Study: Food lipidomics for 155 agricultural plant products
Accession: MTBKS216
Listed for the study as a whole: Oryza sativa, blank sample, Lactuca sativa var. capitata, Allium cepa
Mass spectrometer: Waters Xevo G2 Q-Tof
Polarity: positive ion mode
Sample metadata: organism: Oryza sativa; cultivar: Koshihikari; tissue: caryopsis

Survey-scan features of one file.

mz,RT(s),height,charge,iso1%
262.162,764,7.7e2,-,-
272.185,764,6.1e2,-,-
251.127,764,6.1e2,-,-
117.087,764,6.0e2,-,-
195.120,765,6.0e2,-,-
166.956,766,6.1e2,-,-
195.101,766,6.0e2,-,-
188.958,766,1.6e3,-,-
195.126,766,6.8e2,-,-
293.187,766,6.6e2,-,-
260.149,766,8.4e2,-,-
209.116,766,1.0e3,-,-
302.193,767,7.5e2,-,-
237.147,767,6.2e2,-,-
251.187,767,1.8e3,-,-
103.112,767,1.1e3,-,-
237.169,767,8.1e2,-,-
171.150,768,9.3e2,-,-
244.154,768,8.2e2,-,-
167.107,768,7.3e2,-,-
187.090,768,7.2e2,-,-
201.112,768,6.0e2,-,-
419.315,768,1.4e3,-,-
239.131,768,6.5e2,-,-
171.134,768,7.7e2,-,-
211.096,768,8.7e2,-,-
288.188,768,6.8e2,-,-
237.181,769,8.1e2,-,-
115.080,769,8.7e2,-,-
269.176,769,7.9e2,-,-
102.094,769,9.4e2,-,-
246.170,770,7.6e2,-,-
281.175,770,1.1e3,-,-
209.120,770,8.9e2,-,-
225.148,770,6.1e2,-,-
260.151,770,1.0e3,-,-
255.160,770,8.6e2,-,-
190.955,771,1.2e3,-,-
185.116,771,8.5e2,-,-
225.108,771,7.8e2,-,-
267.160,771,7.4e2,-,-
155.100,771,7.0e2,-,-
130.160,771,6.4e2,-,-
141.093,771,6.0e2,-,-
171.097,771,8.3e2,-,-
229.143,772,1.2e3,-,-
171.148,772,1.1e3,-,-
239.158,772,1.6e3,-,-
139.068,772,6.8e2,-,-
183.103,772,1.2e3,-,-
195.125,772,8.2e2,-,-
167.107,772,8.0e2,-,-
123.081,772,7.5e2,-,-
392.282,772,6.8e2,-,-
155.108,773,1.3e3,-,-
239.124,773,7.8e2,-,-
163.133,773,6.6e2,-,-
267.120,773,9.3e2,-,-
213.148,773,6.3e2,-,-
171.150,773,1.3e3,-,-
288.177,773,7.3e2,-,-
201.113,773,6.7e2,-,-
139.052,773,6.2e2,-,-
260.147,773,7.9e2,-,-
101.061,773,6.2e2,-,-
244.155,773,6.2e2,-,-
253.143,774,8.7e2,-,-
193.144,774,8.5e2,-,-
187.129,774,6.7e2,-,-
129.104,774,8.3e2,-,-
188.960,774,1.3e3,-,-
195.122,774,8.3e2,-,-
146.982,774,7.4e2,-,-
171.147,775,1.3e3,-,-
146.974,775,9.6e2,-,-
197.116,775,7.9e2,-,-
262.165,775,6.4e2,-,-
237.146,775,6.3e2,-,-
251.162,775,6.1e2,-,-
279.157,775,1.3e3,-,-
190.958,776,1.7e3,-,-
111.085,776,8.1e2,-,-
246.163,776,1.1e3,-,-
119.089,776,9.3e2,-,-
156.077,776,7.7e2,-,-
171.151,776,1.0e3,-,-
256.163,776,6.1e2,-,-
179.107,776,6.1e2,-,-
201.113,777,7.7e2,-,-
129.093,777,9.4e2,-,-
229.137,777,8.8e2,-,-
170.088,777,7.7e2,-,-
139.042,777,6.3e2,-,-
241.144,777,7.7e2,-,-
157.087,777,7.6e2,-,-
195.124,777,6.4e2,-,-
213.111,778,1.1e3,-,-
251.124,778,7.6e2,-,-
115.079,778,6.2e2,-,-
190.955,778,1.3e3,-,-
187.096,778,9.2e2,-,-
123.083,778,7.4e2,-,-
141.091,778,8.4e2,-,-
197.113,778,7.5e2,-,-
318.193,778,6.3e2,-,-
255.160,779,7.6e2,-,-
139.050,779,1.0e3,-,-
229.144,779,8.2e2,-,-
182.191,779,7.8e2,-,-
253.144,779,6.7e2,-,-
188.958,780,1.8e3,-,-
267.120,780,1.0e3,-,-
211.100,780,7.0e2,-,-
245.139,780,6.7e2,-,-
119.086,780,6.2e2,-,-
205.078,780,6.0e2,-,-
391.288,780,8.2e2,-,-
185.116,780,7.9e2,-,-
137.097,780,6.2e2,-,-
199.098,780,8.0e2,-,-
271.153,780,7.7e2,-,-
243.120,780,6.2e2,-,-
244.155,780,9.7e2,-,-
151.093,780,6.2e2,-,-
213.151,781,7.2e2,-,-
267.148,781,6.6e2,-,-
186.045,781,6.3e2,-,-
200.056,781,8.8e2,-,-
255.156,781,7.1e2,-,-
197.118,781,6.9e2,-,-
129.101,782,8.8e2,-,-
171.101,782,8.4e2,-,-
255.126,782,1.0e3,-,-
255.161,782,8.2e2,-,-
211.102,782,7.3e2,-,-
223.142,782,6.4e2,-,-
213.110,782,9.3e2,-,-
251.129,782,6.4e2,-,-
213.144,782,6.1e2,-,-
239.088,782,6.0e2,-,-
153.126,783,6.6e2,-,-
253.143,783,7.9e2,-,-
197.115,783,1.6e3,-,-
269.139,784,6.1e2,-,-
200.060,784,6.0e2,-,-
157.088,784,1.0e3,-,-
209.117,784,9.4e2,-,-
225.116,784,8.5e2,-,-
193.123,784,6.7e2,-,-
195.100,784,6.0e2,-,-
153.091,784,1.1e3,-,-
262.165,784,9.4e2,-,-
267.157,784,7.9e2,-,-
391.282,784,7.2e2,-,-
171.104,784,6.9e2,-,-
244.156,784,9.5e2,-,-
201.113,784,8.0e2,-,-
257.140,785,8.9e2,-,-
239.130,785,9.2e2,-,-
119.087,785,7.9e2,-,-
260.149,785,8.3e2,-,-
157.092,786,8.9e2,-,-
139.071,786,1.0e3,-,-
145.983,786,7.6e2,-,-
274.162,786,7.1e2,-,-
195.140,786,7.8e2,-,-
215.126,786,7.0e2,-,-
155.104,786,6.9e2,-,-
187.100,786,6.7e2,-,-
229.144,787,1.3e3,-,-
213.149,787,1.0e3,-,-
213.114,787,1.2e3,-,-
115.073,787,6.0e2,-,-
255.158,788,9.4e2,-,-
251.180,788,9.1e2,-,-
187.128,788,9.1e2,-,-
129.101,788,8.8e2,-,-
251.186,788,7.9e2,-,-
269.136,788,7.4e2,-,-
181.122,788,6.8e2,-,-
171.149,789,1.3e3,-,-
213.111,789,8.7e2,-,-
318.191,791,6.1e2,-,-
157.085,791,1.0e3,-,-
274.163,791,1.0e3,-,-
197.116,791,9.0e2,-,-
262.167,791,7.4e2,-,-
193.142,792,6.1e2,-,-
183.135,792,8.5e2,-,-
171.153,792,7.1e2,-,-
137.099,792,6.9e2,-,-
237.149,792,6.5e2,-,-
251.160,792,6.4e2,-,-
195.099,792,6.4e2,-,-
258.118,792,6.0e2,-,-
188.958,793,1.4e3,-,-
211.098,793,1.3e3,-,-
151.096,793,9.8e2,-,-
125.060,793,8.2e2,-,-
145.987,793,7.3e2,-,-
185.081,793,6.4e2,-,-
199.096,793,8.3e2,-,-
141.091,793,7.4e2,-,-
295.182,793,7.1e2,-,-
193.117,793,6.8e2,-,-
255.121,794,6.5e2,-,-
243.126,794,6.1e2,-,-
187.097,794,8.6e2,-,-
246.170,795,8.8e2,-,-
129.096,795,8.2e2,-,-
213.153,795,7.0e2,-,-
239.126,795,7.9e2,-,-
267.157,796,7.5e2,-,-
105.954,797,1.1e3,-,-
185.118,797,8.5e2,-,-
129.102,797,7.2e2,-,-
253.141,797,1.2e3,-,-
185.079,797,6.8e2,-,-
225.111,798,1.2e3,-,-
155.105,798,9.4e2,-,-
119.090,798,9.4e2,-,-
155.112,798,6.2e2,-,-
269.139,799,1.1e3,-,-
153.092,799,8.9e2,-,-
156.109,799,6.7e2,-,-
139.050,800,1.2e3,-,-
304.177,800,6.3e2,-,-
201.111,800,1.1e3,-,-
195.102,800,1.1e3,-,-
241.143,800,8.9e2,-,-
288.184,800,8.1e2,-,-
145.986,800,7.5e2,-,-
223.093,800,7.2e2,-,-
274.167,801,9.9e2,-,-
245.142,801,8.7e2,-,-
177.133,801,7.7e2,-,-
182.193,801,6.5e2,-,-
103.956,801,1.8e3,-,-
285.174,801,1.0e3,-,-
185.084,801,6.5e2,-,-
165.091,801,6.4e2,-,-
193.122,802,1.0e3,-,-
420.323,802,6.0e2,-,-
187.100,802,7.8e2,-,-
279.160,803,7.8e2,-,-
237.143,803,8.5e2,-,-
195.127,803,7.0e2,-,-
245.145,804,8.0e2,-,-
111.080,804,6.2e2,-,-
123.081,804,1.3e3,-,-
153.089,804,8.8e2,-,-
211.094,804,9.1e2,-,-
185.120,805,9.2e2,-,-
199.096,805,8.0e2,-,-
229.107,805,6.4e2,-,-
185.084,805,6.3e2,-,-
171.149,805,1.4e3,-,-
188.959,805,1.3e3,-,-
155.107,805,8.8e2,-,-
239.130,805,8.3e2,-,-
147.981,805,8.2e2,-,-
228.197,806,1.3e3,-,-
201.113,806,9.5e2,-,-
251.169,806,9.0e2,-,-
246.168,806,7.9e2,1,26
262.163,806,7.4e2,-,-
195.139,806,7.5e2,-,-
181.088,806,6.1e2,-,-
269.174,806,8.5e2,-,-
260.150,807,1.2e3,-,-
271.155,807,7.6e2,-,-
225.115,807,9.2e2,-,-
274.163,808,1.1e3,-,-
157.124,808,7.4e2,-,-
244.151,808,1.0e3,-,-
211.100,808,1.0e3,-,-
262.168,808,1.3e3,-,-
209.117,808,9.8e2,-,-
245.137,808,7.9e2,-,-
111.079,808,7.3e2,-,-
269.139,808,6.7e2,-,-
274.168,809,9.3e2,-,-
283.152,809,6.1e2,-,-
237.144,809,9.2e2,-,-
246.173,809,7.6e2,-,-
255.157,809,1.1e3,-,-
253.142,809,1.0e3,-,-
213.150,809,7.8e2,-,-
243.122,809,6.6e2,-,-
129.099,809,6.5e2,-,-
239.128,810,9.3e2,-,-
251.124,810,7.7e2,-,-
262.163,810,9.0e2,-,-
288.173,810,8.5e2,-,-
237.149,810,6.7e2,-,-
201.110,810,9.3e2,-,-
195.103,810,6.8e2,-,-
113.062,810,6.3e2,-,-
139.078,811,8.6e2,-,-
241.150,811,6.2e2,-,-
188.960,811,1.2e3,-,-
267.118,811,7.0e2,-,-
211.095,811,8.7e2,-,-
251.131,811,7.2e2,-,-
143.071,811,6.3e2,-,-
127.076,811,6.1e2,-,-
113.058,812,7.8e2,-,-
171.102,812,1.1e3,-,-
139.053,812,8.7e2,-,-
211.097,812,7.7e2,-,-
272.152,812,7.1e2,-,-
101.061,812,6.6e2,-,-
241.144,812,1.1e3,-,-
183.139,812,8.0e2,-,-
190.960,813,1.4e3,-,-
153.091,813,9.8e2,-,-
271.193,813,7.0e2,-,-
251.128,813,6.6e2,-,-
269.177,813,6.5e2,-,-
267.163,813,1.0e3,-,-
269.140,813,8.1e2,-,-
170.130,813,1.7e3,1,18
195.138,813,9.4e2,-,-
139.044,813,8.0e2,-,-
269.145,814,8.1e2,-,-
123.086,814,1.0e3,-,-
391.286,814,7.9e2,-,-
255.158,814,1.0e3,-,-
197.119,814,1.0e3,-,-
209.120,815,1.1e3,-,-
253.143,815,9.2e2,-,-
213.148,815,9.0e2,-,-
223.135,815,6.1e2,-,-
227.167,815,8.5e2,-,-
165.094,815,6.4e2,-,-
213.113,815,1.5e3,-,-
139.049,815,1.0e3,-,-
260.151,815,1.0e3,-,-
201.110,815,9.9e2,-,-
253.184,815,7.7e2,-,-
185.083,815,7.7e2,-,-
197.154,816,1.0e3,-,-
225.112,816,9.7e2,-,-
243.125,816,6.6e2,-,-
248.153,816,6.3e2,-,-
288.184,816,9.2e2,-,-
197.114,816,8.9e2,-,-
193.121,816,8.9e2,-,-
139.074,816,8.6e2,-,-
213.152,816,7.4e2,-,-
253.177,816,6.8e2,-,-
318.191,817,8.0e2,-,-
251.193,817,7.7e2,-,-
274.165,817,1.1e3,-,-
245.140,817,7.6e2,-,-
302.167,817,6.6e2,-,-
244.155,817,1.2e3,-,-
157.085,817,1.1e3,-,-
225.157,817,9.8e2,-,-
211.097,817,7.9e2,-,-
181.122,817,7.7e2,-,-
212.135,817,6.1e2,-,-
187.101,817,6.0e2,-,-
156.115,818,1.1e3,-,-
209.116,818,1.2e3,-,-
225.149,818,1.1e3,-,-
201.113,818,9.0e2,-,-
283.155,818,6.6e2,-,-
271.158,818,6.9e2,-,-
288.180,818,1.1e3,-,-
223.134,818,9.2e2,-,-
257.138,818,7.8e2,-,-
258.116,819,9.4e2,-,-
213.148,819,7.7e2,-,-
290.157,819,6.9e2,-,-
171.150,819,1.2e3,-,-
251.180,819,1.1e3,-,-
115.076,819,9.1e2,-,-
245.135,819,7.6e2,-,-
301.175,819,7.6e2,-,-
285.169,820,7.8e2,-,-
183.140,820,6.3e2,-,-
269.177,820,6.0e2,-,-
228.200,820,1.3e3,-,-
267.155,820,1.1e3,-,-
246.171,820,1.1e3,-,-
139.051,820,1.0e3,-,-
201.116,820,1.0e3,-,-
237.150,820,8.4e2,-,-
229.145,820,1.5e3,-,-
253.144,820,9.8e2,-,-
113.060,820,6.8e2,-,-
171.103,820,1.2e3,-,-
153.095,820,1.1e3,-,-
260.150,821,1.2e3,-,-
239.136,821,8.1e2,-,-
262.167,821,7.7e2,-,-
157.087,821,1.3e3,-,-
167.108,821,1.3e3,-,-
255.162,821,1.1e3,-,-
